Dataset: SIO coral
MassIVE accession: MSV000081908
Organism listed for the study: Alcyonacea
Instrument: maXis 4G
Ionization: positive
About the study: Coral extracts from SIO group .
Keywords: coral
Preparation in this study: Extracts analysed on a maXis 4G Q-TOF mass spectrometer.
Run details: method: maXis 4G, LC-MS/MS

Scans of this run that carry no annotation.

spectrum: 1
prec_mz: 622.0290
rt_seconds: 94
mz_values: [127.988,186.949,248.009,290.927,309.954,331.953,349.962,351.959,373.966,393.973,455.986,475.991,477.990,540.010,558.023,622.030]
intensity_values: [7,8,10,11,8,7,10,6,5,10,6,11,11,15,13,100]

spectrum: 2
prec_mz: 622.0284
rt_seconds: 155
mz_values: [210.893,331.955,333.934,349.971,353.958,354.117,414.970,415.971,455.989,457.991,475.993,477.987,495.994,505.021,540.005,541.008,558.022,622.028]
intensity_values: [8,5,6,5,5,10,7,10,7,6,17,13,7,5,46,6,10,100]

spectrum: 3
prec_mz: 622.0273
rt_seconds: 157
mz_values: [125.991,228.973,289.931,291.936,331.950,332.936,333.944,393.969,413.974,415.970,455.988,540.007,558.016,622.028]
intensity_values: [7,10,6,5,9,8,8,5,7,5,12,11,17,100]

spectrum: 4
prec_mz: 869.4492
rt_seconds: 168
mz_values: [145.088,188.129,227.111,258.166,278.193,279.188,285.164,286.167,296.198,303.180,321.208,366.239,367.239,391.229,402.181,408.264,542.266,584.295,651.403,675.415,693.420,694.431,695.435,735.425,781.399,782.426,827.422,869.447]
intensity_values: [2,4,3,5,3,2,3,4,3,3,3,6,4,5,3,5,3,4,4,3,11,4,2,2,5,4,4,100]

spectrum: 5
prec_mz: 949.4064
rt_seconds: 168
mz_values: [693.413,781.403,869.449,870.452,871.450]
intensity_values: [8,3,100,42,15]

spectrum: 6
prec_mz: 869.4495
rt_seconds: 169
mz_values: [145.090,188.126,258.170,321.335,366.231,391.230,392.228,409.257,452.182,584.307,605.353,651.390,693.414,694.419,781.399,827.427,829.438,869.451]
intensity_values: [6,12,11,5,7,13,4,8,5,5,6,11,13,7,10,4,6,100]

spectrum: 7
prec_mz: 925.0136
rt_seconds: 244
mz_values: [565.955,677.899,789.991,790.988,921.884,922.010,923.013]
intensity_values: [5,3,12,3,4,100,33]

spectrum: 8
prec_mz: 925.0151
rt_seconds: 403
mz_values: [789.985,921.885,922.010,923.013]
intensity_values: [7,4,100,29]

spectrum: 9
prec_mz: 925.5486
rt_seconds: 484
mz_values: [297.145,321.929,341.935,370.970,481.244,565.955,566.955,581.467,677.975,678.979,790.994,922.009,922.148,922.897,923.013,924.019,924.031,925.541]
intensity_values: [5,5,5,5,4,4,4,5,14,6,4,100,4,4,39,5,5,5]

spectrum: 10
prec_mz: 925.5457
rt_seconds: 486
mz_values: [311.258,312.247,435.535,562.443,565.971,677.983,789.995,791.003,922.010,922.840,923.014,924.016,925.552]
intensity_values: [5,6,4,4,3,13,8,4,100,4,32,7,18]

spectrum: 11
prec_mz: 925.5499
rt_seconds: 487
mz_values: [173.116,311.258,565.960,566.971,677.992,678.992,789.984,790.994,806.226,921.604,921.827,922.012,923.010,923.258,924.013,925.551]
intensity_values: [4,4,5,3,4,4,12,5,4,3,3,100,28,3,11,13]

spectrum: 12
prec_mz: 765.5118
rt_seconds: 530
mz_values: [105.068,177.090,193.159,237.221,293.209,300.091,309.240,311.257,312.258,329.195,495.291,496.292,497.300,509.282,511.285,512.287,546.462,547.496,575.505,603.454,761.478,763.494,765.512]
intensity_values: [5,7,4,4,7,5,9,9,7,7,15,5,4,9,14,4,3,3,8,4,8,6,100]

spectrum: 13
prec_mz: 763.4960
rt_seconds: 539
mz_values: [97.026,121.113,145.052,161.129,237.222,251.204,291.191,292.199,311.257,325.239,493.095,495.294,496.291,509.275,510.273,511.287,545.451,561.449,563.454,575.511,576.518,579.452,763.497]
intensity_values: [6,6,6,6,6,5,15,9,27,9,6,48,16,20,7,14,9,6,13,13,9,4,100]

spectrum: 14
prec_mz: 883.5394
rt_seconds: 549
mz_values: [109.099,211.209,283.142,283.225,284.231,311.222,311.256,312.260,495.294,520.447,531.151,591.263,609.280,629.325,657.273,657.346,658.348,686.380,721.488,843.972,883.538]
intensity_values: [7,8,4,11,8,8,14,5,5,12,7,8,6,12,5,26,7,8,11,7,100]

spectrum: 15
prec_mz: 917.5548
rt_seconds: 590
mz_values: [145.056,311.261,312.266,346.139,385.176,386.205,547.458,551.258,639.269,783.446,784.457,912.568,913.573,913.685,914.302,914.579,915.580,917.564]
intensity_values: [14,29,10,12,11,12,13,30,16,16,9,28,100,12,9,25,11,12]

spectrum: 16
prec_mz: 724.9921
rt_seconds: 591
mz_values: [87.038,97.103,121.102,135.106,137.135,171.128,219.214,237.224,255.233,311.256,312.222,312.263,473.305,547.472,548.480,673.502,709.521,720.429,720.503,722.516]
intensity_values: [4,5,9,5,4,4,4,5,5,100,3,13,4,29,6,4,8,5,5,9]

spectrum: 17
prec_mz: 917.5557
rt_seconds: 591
mz_values: [311.253,346.151,551.271,640.266,912.566,913.493,913.579,914.574,915.592]
intensity_values: [29,13,17,15,36,18,100,32,30]

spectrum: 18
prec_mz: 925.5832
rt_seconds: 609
mz_values: [117.090,259.950,311.257,326.277,341.943,359.957,433.939,439.329,561.489,677.984,789.986,790.991,921.845,922.010,922.527,922.911,923.013,924.017,925.588]
intensity_values: [8,5,4,5,3,5,4,5,6,7,5,4,5,100,3,6,33,11,24]

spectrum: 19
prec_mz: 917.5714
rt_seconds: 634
mz_values: [546.209,551.260,552.268,553.283,565.242,579.250,580.256,592.253,607.240,621.269,622.282,639.278,640.270,641.280,677.974,749.507,789.980,830.550,882.521,917.578]
intensity_values: [44,77,100,36,24,61,36,44,48,43,25,50,27,46,32,39,47,30,36,74]

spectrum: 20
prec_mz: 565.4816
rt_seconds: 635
mz_values: [121.103,135.117,149.132,219.209,237.220,255.226,282.279,283.281,309.325,310.309,311.258,311.314,312.261,313.265,547.469,548.474,549.480,565.482]
intensity_values: [5,4,3,4,9,3,11,5,4,8,100,5,16,4,39,13,5,24]

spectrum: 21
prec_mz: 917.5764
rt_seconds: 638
mz_values: [175.134,192.081,205.152,454.933,473.308,495.297,519.253,537.206,547.236,551.268,552.273,553.277,579.209,579.264,589.243,607.245,621.267,622.275,623.247,639.281,640.283,677.971,749.522,750.521,790.025,830.566,899.573,917.570]
intensity_values: [25,22,23,17,25,32,23,15,27,45,21,18,17,22,26,21,35,20,15,54,24,20,54,30,27,19,16,100]

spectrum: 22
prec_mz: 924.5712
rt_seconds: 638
mz_values: [215.151,430.086,537.226,538.226,539.217,613.243,645.262,646.267,677.977,789.989,922.010,923.008,924.564]
intensity_values: [3,4,6,12,3,11,7,5,6,5,100,18,8]

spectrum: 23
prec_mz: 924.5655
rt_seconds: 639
mz_values: [234.200,537.224,538.230,565.970,581.217,613.234,614.250,645.270,646.276,789.991,922.011,923.016,924.563]
intensity_values: [3,18,7,5,3,9,3,12,5,5,100,40,9]

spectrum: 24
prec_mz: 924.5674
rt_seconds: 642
mz_values: [321.926,445.138,537.224,538.230,539.237,566.263,581.213,613.240,614.243,645.273,646.262,647.259,707.461,789.987,921.537,921.886,922.010,922.479,922.917,923.011,924.564]
intensity_values: [4,8,39,22,9,3,3,14,9,18,14,4,3,8,4,4,100,4,5,28,9]

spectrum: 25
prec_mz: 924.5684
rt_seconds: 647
mz_values: [195.789,306.231,537.224,538.230,539.230,540.234,541.219,554.228,581.219,582.229,613.243,613.523,614.246,615.244,616.246,645.179,645.267,646.267,647.276,663.270,677.970,789.998,921.587,922.011,923.007,924.565]
intensity_values: [4,4,100,34,16,4,4,4,6,5,32,4,20,4,4,6,41,22,5,3,7,7,6,75,20,28]

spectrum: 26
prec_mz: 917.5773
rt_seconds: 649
mz_values: [480.246,481.259,503.243,504.248,519.235,521.252,522.252,537.223,551.262,552.271,553.263,565.244,566.248,579.171,579.258,580.263,581.271,595.267,621.279,639.279,640.282,641.285,645.276,749.451,749.517,750.522,751.527,917.577]
intensity_values: [14,15,17,18,11,19,11,15,9,25,13,44,28,9,100,56,15,11,11,73,43,11,11,11,23,25,10,95]

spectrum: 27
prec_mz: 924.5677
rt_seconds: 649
mz_values: [402.262,526.228,537.166,537.226,538.228,539.229,553.227,565.964,569.251,581.213,613.099,613.238,614.244,615.242,616.232,645.267,646.273,647.269,677.975,679.453,789.989,922.011,922.277,922.352,923.016,924.562]
intensity_values: [3,3,7,84,41,8,4,3,4,8,4,41,23,4,5,41,18,5,4,5,8,100,3,4,28,25]

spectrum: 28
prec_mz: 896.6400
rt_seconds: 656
mz_values: [117.091,159.138,175.097,175.132,203.125,261.167,491.137,515.233,531.231,557.055,558.217,559.226,563.265,575.262,591.156,591.260,592.265,614.402,622.276,623.287,624.296,644.932,835.443,869.554,896.646]
intensity_values: [7,3,4,7,9,3,4,3,14,4,5,9,14,5,5,100,4,4,19,44,3,4,5,21,4]

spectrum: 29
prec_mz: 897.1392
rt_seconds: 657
mz_values: [109.080,175.134,200.120,203.126,213.114,233.144,233.170,279.133,425.174,495.343,515.234,531.237,533.333,558.222,559.233,590.258,590.737,591.257,591.369,592.262,622.279,623.285,624.280,763.528,869.558,870.564]
intensity_values: [5,3,4,10,4,4,4,4,4,4,4,9,5,4,10,6,5,100,4,12,14,83,6,5,15,4]

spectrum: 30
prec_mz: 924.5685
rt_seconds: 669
mz_values: [432.287,522.249,523.256,537.227,538.225,566.247,580.262,581.260,582.258,608.257,609.262,610.261,613.242,613.306,640.278,641.287,642.290,643.290,645.266,646.257,888.557,919.588,920.583,921.527,921.591,922.013,923.012,924.568]
intensity_values: [10,12,13,37,21,16,33,17,16,18,11,10,14,10,10,18,20,10,11,11,15,16,62,11,21,100,29,19]

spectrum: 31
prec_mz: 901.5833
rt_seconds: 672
mz_values: [403.285,477.286,514.387,515.245,531.238,532.243,558.229,559.231,560.243,561.240,563.264,564.143,564.267,565.262,590.257,591.261,592.262,593.264,594.277,622.276,623.286,624.287,625.290,723.468,869.557,870.569,899.599,901.587]
intensity_values: [6,7,6,13,38,10,9,32,19,10,65,7,30,10,12,100,72,17,7,21,74,33,7,6,9,6,6,79]

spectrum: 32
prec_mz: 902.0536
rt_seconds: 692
mz_values: [503.507,515.510,531.515,532.519,533.525,559.524,560.529,563.557,564.562,565.561,590.556,591.568,592.571,593.573,622.602,623.609,624.612,625.613,870.015,871.011,902.052]
intensity_values: [5,5,26,15,4,21,10,45,14,3,8,100,49,8,11,44,13,4,7,5,77]

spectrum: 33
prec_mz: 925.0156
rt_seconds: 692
mz_values: [537.505,538.498,549.488,565.495,567.490,580.496,583.515,584.510,585.525,593.504,594.504,595.504,613.562,614.560,625.545,626.550,627.545,628.546,642.557,643.565,644.567,645.563,903.989,904.987,922.007,922.492,923.013,925.015]
intensity_values: [30,14,13,19,12,16,17,12,13,33,13,15,14,11,100,56,48,23,13,35,16,13,12,17,57,26,52,28]

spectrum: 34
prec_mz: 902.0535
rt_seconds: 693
mz_values: [485.481,503.504,515.512,531.515,532.519,559.524,560.528,563.559,564.562,590.560,591.567,592.571,593.572,622.603,623.610,624.613,625.616,870.006,871.010,902.053]
intensity_values: [3,3,4,25,8,21,8,38,12,7,100,37,10,6,24,11,5,7,4,79]

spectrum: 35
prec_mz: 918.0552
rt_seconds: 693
mz_values: [503.506,521.521,549.490,552.557,565.495,565.542,566.542,579.562,580.568,581.572,583.513,593.503,594.506,606.563,607.570,608.577,624.544,625.544,626.550,639.615,640.613,642.558,643.563,644.571,799.972,903.985,904.996,918.056]
intensity_values: [10,8,9,13,17,21,10,35,24,7,15,24,7,9,27,13,7,100,17,36,17,12,28,7,10,11,6,45]

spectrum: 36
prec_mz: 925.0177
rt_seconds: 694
mz_values: [521.470,537.500,538.505,565.492,566.497,567.495,582.505,583.509,584.513,585.527,593.503,594.505,595.506,613.554,625.545,626.549,627.547,628.549,642.556,643.567,644.565,645.571,646.575,903.988,922.009,922.488,923.010,925.015]
intensity_values: [4,14,7,12,8,5,6,16,6,5,26,14,9,4,100,51,46,14,17,28,11,14,6,8,45,11,27,14]

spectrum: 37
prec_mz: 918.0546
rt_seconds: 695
mz_values: [503.508,521.524,549.487,551.552,552.559,553.558,565.493,565.534,566.539,579.563,580.567,581.569,582.510,583.514,593.502,594.506,606.563,607.569,608.573,625.546,626.550,639.612,640.616,642.556,643.565,644.573,903.985,918.057]
intensity_values: [7,5,4,20,17,10,14,15,10,29,19,8,6,15,20,7,7,21,7,100,23,20,9,7,36,6,5,47]

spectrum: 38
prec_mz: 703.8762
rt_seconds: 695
mz_values: [161.159,182.145,224.187,253.203,279.991,367.327,371.293,479.507,480.510,591.691,592.701,702.354,703.873]
intensity_values: [8,9,5,5,7,8,7,14,11,35,13,7,100]

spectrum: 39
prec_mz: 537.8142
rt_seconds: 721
mz_values: [254.379,281.444,282.425,283.427,299.461,300.460,309.492,310.475,537.813]
intensity_values: [5,15,100,32,16,4,3,5,37]

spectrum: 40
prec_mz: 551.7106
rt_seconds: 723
mz_values: [105.126,107.142,119.148,121.163,131.152,133.168,135.151,145.176,147.194,149.174,151.194,157.181,158.190,159.198,163.197,170.195,173.224,183.214,185.226,189.227,197.235,199.250,207.222,209.241,269.328,336.419,349.434,551.708]
intensity_values: [12,10,14,10,8,23,14,11,10,11,8,12,9,9,8,10,12,11,17,8,13,13,10,9,8,12,12,100]

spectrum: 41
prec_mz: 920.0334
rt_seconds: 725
mz_values: [480.501,521.509,531.515,532.512,549.488,552.552,559.523,565.546,579.556,581.575,583.516,591.564,592.570,607.569,608.560,610.584,625.543,626.548,627.541,639.606,642.551,643.559,644.565,659.621,660.632,677.653,918.053,920.027]
intensity_values: [25,12,25,17,12,13,29,12,19,11,21,100,35,25,11,10,57,17,16,11,14,27,13,32,14,15,19,57]

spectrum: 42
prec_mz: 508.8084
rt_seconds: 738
mz_values: [102.147,256.395,257.401,270.457,284.439,285.437,508.808]
intensity_values: [3,15,4,2,7,3,100]

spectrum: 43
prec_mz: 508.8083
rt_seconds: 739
mz_values: [102.143,256.396,257.401,270.454,284.442,285.442,286.454,298.468,480.761,508.809]
intensity_values: [2,12,2,3,6,2,2,1,1,100]
